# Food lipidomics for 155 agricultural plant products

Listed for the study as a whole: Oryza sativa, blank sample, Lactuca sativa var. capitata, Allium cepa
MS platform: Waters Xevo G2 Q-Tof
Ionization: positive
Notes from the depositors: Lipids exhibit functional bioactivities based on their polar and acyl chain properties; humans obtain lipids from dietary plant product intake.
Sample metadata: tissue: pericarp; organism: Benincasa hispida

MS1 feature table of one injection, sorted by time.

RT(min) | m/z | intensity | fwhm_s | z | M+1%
10.45 | 688.490 | 8.2e2 | 4 | - | -
10.45 | 155.121 | 6.2e2 | 2 | - | -
10.45 | 713.492 | 4.8e2 | 2 | - | -
10.45 | 207.162 | 3.4e2 | 3 | - | -
10.46 | 139.125 | 5.4e2 | 10 | - | -
10.47 | 199.170 | 7.5e2 | 2 | - | -
10.48 | 111.091 | 5.5e2 | 3 | - | -
10.48 | 209.081 | 4.6e2 | 2 | - | -
10.48 | 301.219 | 4.5e2 | 2 | - | -
10.48 | 689.493 | 3.8e2 | 1 | - | -
10.49 | 872.571 | 4.4e2 | 3 | - | -
10.49 | 926.845 | 3.9e2 | 2 | - | -
10.49 | 149.024 | 9.4e2 | 16 | - | -
10.49 | 155.118 | 6.6e2 | 4 | - | -
10.49 | 427.373 | 6.4e2 | 3 | - | -
10.49 | 927.866 | 5.0e2 | 4 | - | -
10.50 | 279.159 | 4.6e2 | 5 | - | -
10.50 | 142.123 | 4.0e2 | 4 | - | -
10.50 | 171.147 | 1.1e3 | 2 | - | -
10.50 | 183.150 | 9.2e2 | 10 | - | -
10.50 | 427.378 | 7.9e2 | 4 | - | -
10.50 | 149.025 | 1.0e3 | 13 | - | -
10.50 | 137.107 | 5.0e2 | 2 | - | -
10.51 | 301.213 | 4.8e2 | 3 | - | -
10.51 | 923.882 | 4.3e2 | 1 | - | -
10.51 | 893.554 | 3.8e2 | 3 | 1 | 33
10.52 | 207.161 | 4.0e2 | 3 | - | -
10.52 | 688.472 | 4.2e2 | 2 | - | -
10.53 | 171.149 | 4.7e2 | 2 | - | -
10.53 | 167.033 | 3.3e2 | 3 | - | -
10.53 | 690.494 | 4.8e2 | 2 | - | -
10.54 | 688.490 | 4.2e2 | 2 | - | -
10.54 | 199.168 | 3.6e2 | 2 | - | -
10.55 | 338.337 | 5.4e2 | 3 | - | -
10.55 | 129.103 | 4.4e2 | 3 | - | -
10.56 | 922.858 | 5.8e2 | 3 | - | -
10.57 | 183.152 | 6.5e2 | 1 | - | -
10.57 | 125.106 | 5.8e2 | 6 | - | -
10.57 | 690.516 | 5.2e2 | 2 | - | -
10.57 | 893.559 | 3.3e2 | 1 | - | -
10.57 | 688.475 | 5.0e2 | 3 | - | -
10.57 | 155.114 | 4.2e2 | 2 | - | -
10.58 | 151.123 | 7.6e2 | 8 | - | -
10.58 | 155.120 | 5.7e2 | 6 | - | -
10.59 | 190.960 | 9.9e2 | 14 | - | -
10.60 | 392.291 | 6.8e2 | 5 | - | -
10.60 | 183.147 | 1.0e3 | 2 | 1 | 19
10.60 | 199.174 | 3.8e2 | 2 | - | -
10.61 | 450.359 | 4.7e2 | 6 | - | -
10.61 | 937.890 | 4.4e2 | 3 | - | -
10.61 | 427.380 | 6.5e2 | 3 | - | -
10.61 | 690.507 | 6.1e2 | 2 | - | -
10.61 | 171.150 | 8.0e2 | 2 | - | -
10.62 | 219.173 | 3.6e2 | 2 | - | -
10.62 | 871.596 | 4.3e2 | 3 | - | -
10.63 | 710.467 | 3.8e2 | 1 | - | -
10.63 | 1390.299 | 3.6e2 | 2 | - | -
10.64 | 156.140 | 4.3e2 | 2 | - | -
10.64 | 114.092 | 6.3e2 | 8 | - | -
10.64 | 251.187 | 5.3e2 | 1 | - | -
10.65 | 139.122 | 6.4e2 | 8 | - | -
10.65 | 188.958 | 9.8e2 | 5 | - | -
10.65 | 111.093 | 4.6e2 | 6 | - | -
10.66 | 871.579 | 8.6e2 | 3 | - | -
10.66 | 129.107 | 4.2e2 | 2 | - | -
10.66 | 183.150 | 9.0e2 | 8 | - | -
10.66 | 690.525 | 6.5e2 | 2 | - | -
10.66 | 279.159 | 4.7e2 | 3 | - | -
10.67 | 756.549 | 5.2e2 | 2 | - | -
10.67 | 990.845 | 4.8e2 | 2 | - | -
10.67 | 147.935 | 9.2e2 | 2 | - | -
10.67 | 871.549 | 6.3e2 | 1 | - | -
10.67 | 170.153 | 5.0e2 | 2 | - | -
10.68 | 712.488 | 3.9e2 | 1 | - | -
10.68 | 436.341 | 4.8e2 | 4 | - | -
10.68 | 190.963 | 1.0e3 | 2 | - | -
10.68 | 688.488 | 5.9e2 | 6 | - | -
10.68 | 690.500 | 4.8e2 | 3 | - | -
10.68 | 872.567 | 3.5e2 | 2 | - | -
10.69 | 155.116 | 7.2e2 | 4 | - | -
10.69 | 158.155 | 4.9e2 | 6 | - | -
10.69 | 371.313 | 3.3e2 | 2 | - | -
10.69 | 155.121 | 6.1e2 | 2 | - | -
10.69 | 125.107 | 5.7e2 | 2 | - | -
10.69 | 142.124 | 4.8e2 | 15 | - | -
10.70 | 392.294 | 5.3e2 | 3 | - | -
10.70 | 301.217 | 4.8e2 | 7 | - | -
10.70 | 151.125 | 5.6e2 | 4 | - | -
10.70 | 171.146 | 5.5e2 | 2 | - | -
10.70 | 137.108 | 4.0e2 | 2 | - | -
10.71 | 129.107 | 3.9e2 | 1 | - | -
10.71 | 913.891 | 4.1e2 | 3 | - | -
10.71 | 195.125 | 3.3e2 | 2 | - | -
10.72 | 219.172 | 5.9e2 | 1 | - | -
10.72 | 936.890 | 5.7e2 | 4 | - | -
10.72 | 912.858 | 3.9e2 | 2 | - | -
10.74 | 991.860 | 4.1e2 | 5 | - | -
10.74 | 155.116 | 6.6e2 | 1 | - | -
10.74 | 392.288 | 5.2e2 | 4 | - | -
10.74 | 691.513 | 5.1e2 | 2 | - | -
